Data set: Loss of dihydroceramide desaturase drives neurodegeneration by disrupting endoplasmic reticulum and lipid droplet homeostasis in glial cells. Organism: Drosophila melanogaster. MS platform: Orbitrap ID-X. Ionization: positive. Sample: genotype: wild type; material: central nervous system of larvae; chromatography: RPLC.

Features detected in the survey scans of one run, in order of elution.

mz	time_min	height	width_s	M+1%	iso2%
222.029	4.69	4.3e4	229	-	-
556.442	4.69	3.2e4	33	33	-
573.957	4.71	4.6e4	246	-	-
522.355	4.72	3.9e4	7	25	-
208.181	4.78	4.5e4	22	-	-
468.390	4.83	4.2e4	32	-	-
452.395	4.83	3.9e4	33	25	-
377.236	4.86	3.5e4	5	21	-
424.363	4.88	3.1e4	35	25	-
644.398	4.91	9.0e4	6	40	9
602.351	4.91	8.8e4	6	42	-
574.320	4.91	3.8e4	6	36	-
658.414	4.91	2.9e4	6	44	-
630.382	4.91	2.9e4	6	40	-
360.363	4.95	6.9e4	9	-	-
480.309	4.98	4.9e4	6	-	-
398.233	5.11	5.4e4	6	23	-
485.338	5.11	2.8e4	5	43	-
475.297	5.13	1.2e5	7	-	-
520.355	5.13	8.3e4	6	31	-
493.327	5.13	2.7e4	6	-	-
492.324	5.15	7.1e4	6	-	-
562.402	5.16	8.0e4	6	32	7
570.458	5.16	5.4e4	29	-	-
476.301	5.16	3.3e4	6	19	-
600.468	5.16	2.9e4	7	33	-
663.523	5.16	2.7e4	6	44	-
526.431	5.17	6.6e4	29	31	-
576.418	5.17	6.2e4	6	38	-
614.484	5.17	3.7e4	26	-	-
412.379	5.20	1.3e5	7	28	-
482.405	5.28	6.6e4	30	-	-
466.410	5.37	6.0e4	26	28	-
510.437	5.43	3.7e4	24	-	-
438.379	5.46	5.2e4	29	-	-
336.326	5.56	2.8e4	7	-	-
422.384	5.58	8.1e4	25	-	-
462.379	5.61	7.3e4	6	26	-
408.368	5.62	2.9e4	7	26	-
1166.700	5.72	3.7e4	321	-	-
